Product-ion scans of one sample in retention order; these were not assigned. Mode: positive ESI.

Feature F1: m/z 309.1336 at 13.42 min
80.9454 = 13.0% / 82.9437 = 6.9% / 107.9681 = 9.8% / 141.9622 = 11.6% / 158.9664 = 11.6% / 188.0632 = 8.0%
190.0588 = 5.1% / 241.0535 = 7.2% / 241.9910 = 6.2% / 242.9241 = 8.3% / 266.9133 = 11.6% / 267.0569 = 10.9%
291.2613 = 5.1% / 307.1553 = 6.9% / 307.3146 = 11.6% / 309.1302 = 100.0%

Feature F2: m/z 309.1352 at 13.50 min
80.9473 = 9.6% / 82.9395 = 22.1% / 90.9758 = 9.6% / 138.9084 = 8.2% / 200.8613 = 9.1% / 218.8963 = 10.1%
242.8535 = 19.2% / 242.9229 = 9.6% / 296.7243 = 14.9% / 304.9050 = 14.9% / 307.1515 = 11.5% / 307.1982 = 7.7%
307.2997 = 5.3% / 309.1352 = 100.0%

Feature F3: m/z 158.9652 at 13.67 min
90.9761 = 100.0%

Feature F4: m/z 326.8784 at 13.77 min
90.9760 = 100.0% / 134.9914 = 13.8% / 158.9653 = 66.8% / 189.0118 = 18.2% / 190.9001 = 14.2% / 191.0088 = 11.3%
220.8710 = 25.9% / 233.9070 = 11.7% / 235.9002 = 12.1% / 243.8871 = 25.1% / 257.8928 = 11.3% / 261.9031 = 25.9%
263.8907 = 31.6% / 279.9020 = 30.0% / 281.0482 = 14.6% / 284.9283 = 13.0% / 325.1212 = 16.6% / 325.1812 = 11.3%

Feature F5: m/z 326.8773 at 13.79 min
90.9753 = 100.0% / 91.9816 = 10.5% / 123.0807 = 9.7% / 135.0016 = 9.3% / 158.9667 = 46.6% / 190.8939 = 8.9%
210.8846 = 15.4% / 232.8925 = 9.3% / 233.9042 = 10.1% / 236.9055 = 13.4% / 243.8176 = 14.2% / 243.8871 = 15.8%
244.8281 = 10.5% / 245.8809 = 13.4% / 261.9019 = 50.2% / 263.8836 = 14.2% / 279.8947 = 11.3% / 284.9019 = 9.7%

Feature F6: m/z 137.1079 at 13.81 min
96.0738 = 4.9% / 107.0786 = 12.6% / 137.1075 = 100.0%

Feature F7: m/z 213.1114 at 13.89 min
130.0831 = 19.3% / 171.0775 = 7.5% / 213.1153 = 100.0%

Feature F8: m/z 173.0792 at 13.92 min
130.0578 = 8.9% / 132.0824 = 6.2% / 158.9728 = 5.3% / 173.0797 = 100.0%

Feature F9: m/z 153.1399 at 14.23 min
152.0720 = 4.6% / 152.1087 = 12.0% / 152.8819 = 3.6% / 153.0588 = 3.4% / 153.1081 = 2.2% / 153.1414 = 100.0%

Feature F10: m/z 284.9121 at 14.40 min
80.9470 = 39.0% / 90.9770 = 20.6% / 118.9686 = 13.9% / 159.1935 = 11.2% / 179.0748 = 13.0% / 203.9045 = 15.7%
216.9226 = 100.0% / 220.8799 = 11.7% / 230.8737 = 23.8% / 243.2914 = 12.1% / 244.9836 = 12.1% / 251.9116 = 18.4%
256.9017 = 13.9% / 260.9479 = 12.1% / 261.8949 = 43.9% / 268.2992 = 13.0% / 279.9034 = 22.0% / 283.1793 = 15.2%

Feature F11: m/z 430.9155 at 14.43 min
90.9734 = 7.8% / 158.9675 = 23.7% / 159.0072 = 9.5% / 160.0324 = 8.1% / 162.9753 = 8.8% / 176.0673 = 6.4%
226.9508 = 100.0% / 246.8463 = 7.4% / 269.9985 = 8.5% / 277.0710 = 8.5% / 295.1480 = 7.4% / 337.2071 = 6.4%
362.9275 = 14.5% / 388.8529 = 8.5% / 427.8472 = 5.7% / 428.3127 = 14.1% / 429.1694 = 11.7% / 429.2808 = 12.4%

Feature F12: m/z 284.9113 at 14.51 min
80.9458 = 9.6% / 87.9783 = 10.6% / 90.9762 = 15.5% / 148.9379 = 6.5% / 166.0571 = 11.2% / 170.0241 = 8.1%
184.1028 = 7.1% / 188.0452 = 9.0% / 216.9253 = 100.0% / 218.9233 = 28.0% / 226.9584 = 17.4% / 230.8681 = 9.3%
233.9004 = 7.1% / 243.8848 = 10.2% / 261.8976 = 15.8% / 281.9016 = 13.7% / 283.0849 = 7.8% / 283.1573 = 6.8%

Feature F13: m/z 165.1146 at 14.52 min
94.0527 = 5.8% / 96.0863 = 8.9% / 111.0932 = 3.3% / 121.0044 = 6.0% / 123.0916 = 5.0% / 124.0887 = 14.9%
125.0815 = 11.4% / 129.9641 = 3.7% / 147.0583 = 4.8% / 148.0861 = 19.4% / 165.1157 = 100.0%

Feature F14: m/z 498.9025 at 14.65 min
90.9766 = 35.8% / 91.1112 = 7.3% / 144.9974 = 7.3% / 158.9648 = 33.9% / 161.0213 = 5.6% / 167.0761 = 9.0%
184.8809 = 5.6% / 226.9548 = 100.0% / 308.8971 = 4.8% / 320.8687 = 8.8% / 320.9576 = 5.2% / 331.1089 = 5.2%
346.0279 = 5.0% / 362.9277 = 37.9% / 388.8591 = 13.2% / 430.9098 = 5.0% / 432.8190 = 10.9% / 477.2452 = 8.4%

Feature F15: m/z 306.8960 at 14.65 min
80.9495 = 11.1% / 90.9766 = 100.0% / 158.9627 = 15.6% / 191.1095 = 7.4% / 212.2396 = 24.2% / 216.8994 = 12.7%
238.9057 = 14.8% / 239.9032 = 9.0% / 240.9028 = 22.5% / 241.8640 = 9.8% / 242.8621 = 8.2% / 258.8903 = 7.8%
272.8752 = 9.8% / 280.8999 = 9.0% / 304.3107 = 7.8% / 305.1624 = 8.6% / 305.2511 = 9.4% / 305.3009 = 61.9%

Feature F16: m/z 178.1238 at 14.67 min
84.9628 = 5.3% / 91.0558 = 6.4% / 96.8803 = 3.3% / 116.9693 = 5.7% / 117.9802 = 5.7% / 119.0469 = 13.9%
126.9735 = 5.3% / 135.0080 = 5.3% / 135.9267 = 5.3% / 136.9235 = 5.3% / 137.9244 = 5.3% / 145.9593 = 5.1%
153.9380 = 9.5% / 153.9633 = 3.3% / 155.9373 = 4.4% / 178.1255 = 100.0%

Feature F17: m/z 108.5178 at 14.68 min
77.0018 = 14.0% / 80.9362 = 9.2% / 87.0034 = 15.3% / 88.0822 = 5.7% / 89.0086 = 19.2% / 96.0064 = 15.3%
97.0074 = 30.6% / 98.0149 = 100.0% / 100.0178 = 16.6% / 106.0145 = 14.0%

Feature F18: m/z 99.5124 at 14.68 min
83.9942 = 2.8% / 87.0052 = 23.8% / 88.0046 = 35.5% / 88.0640 = 3.1% / 88.0840 = 5.4% / 88.9994 = 3.9%
91.0070 = 3.5% / 92.9475 = 5.1% / 92.9996 = 3.8% / 96.0103 = 19.8% / 97.0102 = 100.0% / 98.0063 = 18.3%

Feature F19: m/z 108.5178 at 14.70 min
77.9982 = 31.2% / 78.9972 = 8.1% / 80.9418 = 11.5% / 85.8692 = 14.6% / 86.0058 = 10.8% / 87.0032 = 100.0%
88.0050 = 20.0% / 90.9488 = 12.2% / 95.0312 = 9.8% / 96.0119 = 22.4% / 97.0157 = 10.5% / 98.0145 = 94.9%
98.9478 = 7.5% / 100.0135 = 12.2% / 104.0375 = 9.5% / 105.0067 = 10.5% / 106.0131 = 10.8% / 107.0137 = 13.9%

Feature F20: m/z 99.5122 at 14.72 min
77.9977 = 4.5% / 80.0180 = 3.4% / 87.0036 = 75.5% / 88.0036 = 56.3% / 88.0229 = 18.2% / 89.0011 = 8.1%
90.9458 = 5.7% / 92.9474 = 8.1% / 96.0080 = 58.9% / 97.0093 = 100.0% / 97.0266 = 13.1% / 97.0798 = 4.3%

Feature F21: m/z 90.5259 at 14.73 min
77.9984 = 4.0% / 79.0170 = 23.6% / 80.0150 = 2.1% / 87.0034 = 100.0% / 88.0037 = 34.6% / 88.0232 = 20.7%
89.0051 = 3.0%

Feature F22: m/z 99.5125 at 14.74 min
78.9991 = 8.7% / 79.0160 = 4.6% / 87.0041 = 96.1% / 88.0037 = 42.8% / 88.0232 = 22.6% / 88.0735 = 6.2%
89.0036 = 5.7% / 90.9486 = 4.3% / 91.0064 = 3.4% / 92.9475 = 8.0% / 96.0087 = 59.2% / 97.0091 = 100.0%
98.0075 = 12.6%

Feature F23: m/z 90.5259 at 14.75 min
77.9963 = 15.8% / 79.0183 = 26.6% / 87.0039 = 100.0% / 87.1072 = 3.6% / 88.0037 = 32.1% / 88.0226 = 43.5%
89.0246 = 4.5%

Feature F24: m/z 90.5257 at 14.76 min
77.9991 = 30.4% / 79.0173 = 25.0% / 87.0038 = 100.0% / 88.0049 = 22.4% / 88.0234 = 31.1%

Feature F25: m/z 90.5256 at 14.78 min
77.0156 = 5.3% / 77.9982 = 13.5% / 78.1094 = 2.8% / 86.9488 = 2.3% / 87.0030 = 100.0% / 88.0036 = 14.0%
88.0229 = 69.3%

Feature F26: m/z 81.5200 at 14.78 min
76.5138 = 72.0% / 76.6080 = 3.2% / 77.0137 = 3.2% / 78.3845 = 2.3% / 79.0173 = 100.0% / 79.5186 = 5.1%

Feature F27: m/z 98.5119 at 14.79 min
74.9354 = 7.4% / 77.9961 = 17.9% / 86.8970 = 10.8% / 87.0030 = 100.0% / 87.1167 = 15.9% / 88.0017 = 11.6%
90.0056 = 8.0% / 95.0102 = 9.1% / 96.0081 = 53.1% / 97.0100 = 9.9%

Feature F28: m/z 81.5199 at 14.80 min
75.0077 = 5.3% / 76.5138 = 24.0% / 79.0174 = 100.0%

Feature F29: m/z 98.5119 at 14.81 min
76.9981 = 3.3% / 82.9989 = 3.4% / 86.0065 = 4.5% / 86.9829 = 4.3% / 87.0033 = 100.0% / 88.0033 = 3.0%
90.9480 = 4.9% / 95.0127 = 5.8% / 96.0082 = 39.7% / 97.0070 = 8.0%

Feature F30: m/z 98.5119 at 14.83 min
77.9988 = 21.0% / 82.9984 = 3.6% / 86.0057 = 14.8% / 86.9316 = 2.8% / 87.0039 = 100.0% / 95.0121 = 7.1%
96.0089 = 94.4% / 97.0106 = 8.2%

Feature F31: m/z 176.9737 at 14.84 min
100.9897 = 13.0% / 112.9918 = 14.3% / 114.9740 = 18.9% / 119.0449 = 18.1% / 122.0396 = 11.3% / 125.9681 = 11.3%
131.0020 = 88.2% / 135.9450 = 21.9% / 136.0903 = 15.6% / 141.0973 = 13.0% / 141.9894 = 11.8% / 149.0143 = 100.0%
154.9619 = 11.3% / 160.9707 = 20.6% / 161.9790 = 14.3% / 162.9782 = 27.3% / 166.0767 = 12.2% / 167.0267 = 75.2%

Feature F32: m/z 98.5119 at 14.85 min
77.9094 = 2.5% / 77.9975 = 11.7% / 82.9943 = 3.7% / 85.9722 = 2.5% / 86.0052 = 12.1% / 87.0042 = 100.0%
88.0078 = 2.9% / 95.0162 = 4.1% / 96.0091 = 70.8% / 97.0085 = 2.0%

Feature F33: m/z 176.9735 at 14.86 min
97.9716 = 14.2% / 112.9957 = 18.6% / 118.9454 = 11.3% / 119.0484 = 22.5% / 124.9682 = 12.3% / 131.0028 = 47.1%
134.9939 = 14.7% / 135.9330 = 17.6% / 135.9489 = 11.8% / 149.0121 = 100.0% / 153.9706 = 32.8% / 158.1249 = 23.0%
158.9612 = 33.8% / 159.9419 = 16.2% / 166.9900 = 12.7% / 167.0192 = 56.4% / 168.0256 = 13.2% / 176.9723 = 29.4%

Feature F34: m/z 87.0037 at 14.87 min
84.0164 = 100.0%

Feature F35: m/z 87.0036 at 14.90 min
75.0062 = 67.4% / 77.0071 = 100.0%

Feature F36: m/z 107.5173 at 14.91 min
77.0000 = 23.8% / 80.0137 = 18.5% / 84.0152 = 25.0% / 85.9966 = 13.3% / 86.0092 = 13.7% / 87.0041 = 23.4%
88.9487 = 9.3% / 91.0520 = 7.3% / 93.0194 = 100.0% / 95.0155 = 10.5% / 97.0123 = 14.9% / 98.9950 = 10.9%
105.9975 = 12.9%

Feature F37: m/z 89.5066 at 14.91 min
77.9980 = 11.3% / 86.0052 = 5.3% / 87.0039 = 100.0%

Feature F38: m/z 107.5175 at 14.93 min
79.0532 = 7.5% / 82.9805 = 5.9% / 84.0148 = 9.3% / 85.0503 = 3.7% / 85.9463 = 7.5% / 86.0070 = 15.2%
88.0051 = 8.5% / 89.0788 = 7.2% / 93.0201 = 100.0% / 95.0089 = 8.0% / 98.9813 = 6.7% / 102.0254 = 7.7%
104.0189 = 6.1% / 105.0284 = 9.3%

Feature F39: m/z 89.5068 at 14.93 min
77.9987 = 8.8% / 86.0050 = 5.8% / 87.0033 = 100.0% / 88.0040 = 2.3%

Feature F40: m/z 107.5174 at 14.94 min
76.9994 = 18.0% / 84.0133 = 35.3% / 85.0048 = 11.1% / 86.0053 = 13.9% / 93.0201 = 100.0% / 95.0109 = 25.0%
96.0066 = 31.2% / 100.0878 = 11.1%

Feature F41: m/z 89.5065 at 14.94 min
77.9985 = 7.4% / 86.0063 = 10.2% / 87.0034 = 100.0%

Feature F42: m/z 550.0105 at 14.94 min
95.0118 = 5.4% / 115.9597 = 26.1% / 117.9598 = 8.4% / 131.9753 = 8.4% / 133.9711 = 17.3% / 229.9252 = 7.1%
247.9373 = 10.0% / 321.9286 = 13.1% / 339.9428 = 5.6% / 470.9868 = 7.9% / 525.9920 = 6.3% / 526.5021 = 19.8%
526.9942 = 100.0% / 527.4860 = 27.9% / 528.0099 = 6.5% / 536.9980 = 8.8% / 537.4897 = 8.6% / 538.5002 = 11.5%

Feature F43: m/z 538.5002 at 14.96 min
247.2569 = 22.2% / 306.9312 = 17.0% / 307.1468 = 17.9% / 314.9098 = 17.9% / 365.4231 = 19.3% / 404.7375 = 17.0%
443.0880 = 16.5% / 475.1070 = 20.3% / 493.1071 = 16.5% / 498.4934 = 53.8% / 501.0086 = 17.9% / 501.1207 = 21.7%
501.5014 = 19.8% / 507.5036 = 42.0% / 510.0023 = 100.0% / 514.1296 = 18.4% / 519.0130 = 91.5% / 536.5291 = 19.8%

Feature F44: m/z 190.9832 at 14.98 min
115.1136 = 11.6% / 116.9651 = 17.4% / 121.9703 = 13.2% / 131.9678 = 17.8% / 146.9723 = 19.8% / 148.9855 = 15.1%
149.9419 = 11.2% / 151.9790 = 27.9% / 159.9736 = 17.4% / 162.9893 = 16.3% / 164.9838 = 100.0% / 166.1129 = 13.2%
167.0249 = 14.0% / 167.9489 = 16.7% / 168.9497 = 16.7% / 170.9700 = 19.8% / 180.1036 = 11.2% / 186.9383 = 19.8%

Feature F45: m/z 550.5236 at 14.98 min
74.9311 = 7.8% / 115.9598 = 25.0% / 133.9700 = 22.8% / 238.9568 = 6.8% / 247.9305 = 18.4% / 250.9122 = 12.3%
254.9783 = 7.5% / 299.9256 = 7.8% / 319.9368 = 6.9% / 321.9298 = 15.8% / 342.9221 = 7.7% / 358.8627 = 7.1%
470.9949 = 9.9% / 526.0052 = 7.7% / 526.9920 = 100.0% / 527.4952 = 22.4% / 527.9931 = 13.0% / 528.9725 = 8.9%

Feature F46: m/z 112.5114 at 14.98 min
77.9982 = 13.3% / 82.9946 = 6.1% / 84.0162 = 8.8% / 87.0045 = 37.7% / 88.0036 = 41.0% / 88.9527 = 11.5%
90.0041 = 8.8% / 90.9483 = 51.2% / 93.0214 = 6.9% / 96.0093 = 46.0% / 97.0096 = 100.0% / 98.0084 = 28.3%
99.0143 = 49.7% / 100.9430 = 14.3% / 106.0159 = 38.2% / 108.0139 = 11.0% / 108.9580 = 16.3% / 109.0210 = 7.3%

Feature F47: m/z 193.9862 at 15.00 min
88.9681 = 5.2% / 90.9036 = 7.1% / 90.9501 = 5.8% / 108.9562 = 6.6% / 123.9622 = 4.9% / 132.9587 = 5.8%
135.0502 = 6.6% / 146.9752 = 11.3% / 148.9970 = 6.8% / 152.9341 = 7.1% / 155.9749 = 14.3% / 163.9776 = 5.4%
164.9856 = 100.0% / 170.9771 = 5.2% / 173.9638 = 6.1% / 173.9828 = 8.1% / 178.9662 = 5.4% / 178.9883 = 5.7%

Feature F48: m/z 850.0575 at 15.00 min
175.9909 = 9.9% / 245.9384 = 19.2% / 337.9447 = 9.5% / 359.9447 = 13.0% / 431.9503 = 12.8% / 523.9639 = 8.8%
554.6506 = 9.0% / 563.9701 = 17.2% / 584.0004 = 9.7% / 591.6069 = 8.6% / 642.4725 = 9.9% / 675.9777 = 30.0%
676.9916 = 10.1% / 784.0444 = 10.1% / 808.0000 = 100.0% / 809.0038 = 15.9% / 810.0034 = 9.0% / 850.0479 = 96.2%

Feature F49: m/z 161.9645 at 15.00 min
84.9602 = 12.7% / 92.9540 = 16.7% / 97.9698 = 100.0% / 100.9422 = 22.3% / 113.9648 = 45.4% / 115.9812 = 16.3%
116.9717 = 21.9% / 118.9451 = 36.6% / 128.9527 = 17.5% / 131.9723 = 24.7% / 132.9669 = 17.1% / 135.9405 = 9.6%
136.9530 = 11.2% / 137.9576 = 12.0% / 141.9542 = 44.6% / 144.0224 = 11.2% / 151.0460 = 11.6% / 154.9890 = 10.8%

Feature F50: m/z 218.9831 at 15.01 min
116.9919 = 8.8% / 129.9960 = 15.4% / 131.0019 = 21.9% / 149.0143 = 41.1% / 150.9911 = 9.6% / 159.9681 = 12.1%
167.0235 = 16.4% / 176.9710 = 11.6% / 177.0062 = 33.0% / 177.0927 = 10.3% / 177.9569 = 10.3% / 181.9780 = 13.6%
194.9685 = 11.8% / 195.0175 = 20.2% / 195.9724 = 9.1% / 197.1244 = 11.3% / 200.9195 = 8.6% / 217.1066 = 100.0%

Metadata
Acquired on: maXis
Run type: blank
Method: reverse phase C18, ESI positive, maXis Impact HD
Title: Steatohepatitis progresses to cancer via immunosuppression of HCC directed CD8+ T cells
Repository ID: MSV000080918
